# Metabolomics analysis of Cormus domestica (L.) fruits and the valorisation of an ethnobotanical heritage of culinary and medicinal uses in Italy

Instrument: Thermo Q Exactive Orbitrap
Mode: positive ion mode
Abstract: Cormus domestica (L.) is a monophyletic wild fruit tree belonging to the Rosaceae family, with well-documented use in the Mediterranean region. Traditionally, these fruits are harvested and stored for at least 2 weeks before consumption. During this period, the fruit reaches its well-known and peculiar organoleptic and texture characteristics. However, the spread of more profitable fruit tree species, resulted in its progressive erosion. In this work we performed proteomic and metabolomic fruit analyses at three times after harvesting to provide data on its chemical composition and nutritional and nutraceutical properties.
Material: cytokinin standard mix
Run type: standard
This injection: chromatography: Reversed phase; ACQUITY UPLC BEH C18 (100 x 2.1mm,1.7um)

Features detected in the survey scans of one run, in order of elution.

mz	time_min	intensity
210.007	13.22	2.8e5
292.908	13.22	1.4e6
152.008	13.22	8.2e5
252.960	13.22	6.4e5
322.866	13.22	6.4e5
374.919	13.22	5.7e5
130.055	13.22	3.1e5
370.924	13.23	1.6e6
294.904	13.23	1.3e6
394.890	13.23	7.2e5
398.885	13.23	6.7e5
262.878	13.23	5.2e5
310.877	13.23	4.5e5
198.971	13.23	3.6e5
340.894	13.23	3.5e5
187.975	13.23	3.1e5
318.871	13.23	1.1e6
320.869	13.23	1.1e6
194.976	13.23	1.0e6
372.920	13.23	9.1e5
316.874	13.23	7.9e5
396.887	13.23	6.4e5
139.924	13.23	6.0e5
179.000	13.23	5.6e5
312.876	13.23	4.8e5
167.983	13.23	3.5e5
284.876	13.23	3.3e5
107.001	13.23	3.2e5
187.971	13.23	2.7e5
235.010	13.24	1.1e6
168.942	13.24	8.1e5
134.919	13.24	5.4e5
141.921	13.24	4.9e5
171.009	13.24	3.3e5
130.923	13.25	1.8e6
132.920	13.25	1.6e6
225.999	13.25	6.4e5
175.946	13.25	5.4e5
202.984	13.25	4.3e5
90.987	13.25	4.2e5
106.957	13.25	3.6e5
244.994	13.25	3.0e5
214.989	13.25	2.2e6
166.946	13.25	2.2e6
166.002	13.25	1.4e6
171.950	13.25	1.2e6
173.947	13.25	1.1e6
238.956	13.25	8.7e5
247.016	13.25	6.4e5
315.875	13.25	5.9e5
308.880	13.25	5.7e5
123.013	13.25	5.6e5
133.976	13.25	4.8e5
182.963	13.25	3.4e5
386.896	13.25	3.1e5
360.895	13.25	3.0e5
156.954	13.26	1.7e6
138.983	13.26	1.1e6
196.973	13.26	8.3e5
317.872	13.26	5.6e5
240.953	13.26	4.9e5
230.962	13.26	4.9e5
319.870	13.26	4.5e5
239.962	13.26	4.0e5
242.952	13.26	3.3e5
165.956	13.26	3.3e5
192.086	13.26	2.7e5
161.950	13.26	1.2e6
116.990	13.26	6.2e5
163.948	13.26	6.1e5
122.929	13.26	5.9e5
237.956	13.26	4.6e5
80.948	13.26	4.0e5
153.958	13.26	3.0e5
188.969	13.26	2.9e5
314.874	13.26	2.9e5
371.922	13.26	2.8e5
233.147	13.27	1.0e6
369.924	13.27	5.2e5
247.163	13.27	4.1e5
393.890	13.27	3.5e5
395.888	13.27	2.8e5
106.086	13.27	2.7e5
167.947	13.27	2.7e5
111.982	13.28	4.3e5
182.978	13.28	1.7e6
312.923	13.28	1.1e6
154.976	13.28	1.1e6
297.873	13.28	1.0e6
320.905	13.28	4.3e5
160.181	13.28	4.2e5
125.980	13.28	3.2e5
143.999	13.29	2.5e6
271.909	13.29	1.7e6
293.877	13.29	1.5e6
310.924	13.29	1.4e6
165.985	13.29	1.2e6
325.903	13.29	1.2e6
192.979	13.29	1.2e6
327.900	13.29	1.1e6
199.974	13.29	7.3e5
301.937	13.29	5.7e5
156.974	13.29	5.4e5
163.912	13.29	4.2e5
314.921	13.29	3.3e5
303.935	13.29	2.7e5
176.025	13.29	9.3e5
197.010	13.29	9.0e5
278.898	13.29	6.5e5
249.878	13.29	6.4e5
298.907	13.29	5.6e5
253.933	13.29	3.2e5
236.907	13.29	2.8e5
287.948	13.29	2.7e5
295.875	13.30	1.3e6
242.880	13.30	9.9e5
161.914	13.30	7.3e5
122.961	13.30	7.1e5
268.923	13.30	4.3e5
130.963	13.30	1.8e6
105.954	13.30	1.3e6
237.884	13.30	8.6e5
247.880	13.30	8.1e5
107.028	13.30	6.5e5
280.897	13.30	5.9e5
161.001	13.30	4.1e5
259.953	13.30	3.7e5
239.882	13.30	3.6e5
124.959	13.30	3.1e5
324.904	13.30	2.8e5
266.925	13.31	9.3e5
287.990	13.31	6.3e5
190.004	13.31	6.3e5
292.878	13.31	4.2e5
159.962	13.31	9.9e5
296.909	13.31	6.2e5
171.993	13.31	4.6e5
189.980	13.31	3.7e5
87.960	13.31	3.6e5
255.895	13.31	3.3e5
162.009	13.31	3.3e5
126.042	13.31	3.1e5
157.978	13.32	1.7e6
244.878	13.32	1.1e6
252.909	13.32	5.8e5
246.876	13.32	4.7e5
224.914	13.32	3.7e5
254.907	13.32	3.2e5
130.979	13.32	3.0e5
171.943	13.33	7.2e5
145.985	13.33	6.7e5
278.888	13.33	3.1e5
157.963	13.34	2.2e6
219.026	13.34	1.2e6
88.968	13.34	1.2e6
171.989	13.34	9.9e5
120.994	13.34	8.2e5
133.959	13.34	6.5e5
161.998	13.34	2.9e5
289.988	13.34	2.7e5
140.068	13.34	2.2e6
156.042	13.34	1.4e6
119.979	13.34	8.8e5
127.075	13.34	3.0e5
113.977	13.34	2.8e5
173.991	13.34	2.7e5
100.932	13.35	7.8e5
302.922	13.35	5.9e5
182.023	13.36	1.6e6
86.953	13.36	9.0e5
295.927	13.36	2.9e5
143.034	13.36	8.6e5
149.997	13.37	1.4e6
174.988	13.37	5.5e5
160.990	13.38	1.2e6
151.011	13.38	3.4e5
280.995	13.39	1.0e6
282.997	13.39	3.6e5
283.999	13.39	2.8e5
115.039	13.40	9.5e5
262.985	13.40	3.7e5
127.075	13.40	3.4e5
175.988	13.41	1.6e6
143.034	13.41	1.0e6
285.000	13.42	6.9e5
177.992	13.42	4.9e5
197.006	13.42	3.8e5
168.008	13.42	9.6e5
145.990	13.43	2.1e6
119.987	13.43	1.3e6
250.971	13.43	5.9e5
174.988	13.43	5.9e5
142.959	13.43	3.8e5
173.961	13.43	3.8e5
281.911	13.43	2.6e5
194.007	13.44	6.0e5
272.917	13.46	3.4e5
115.039	13.47	1.1e6
191.972	13.47	1.4e6
143.999	13.47	6.2e5
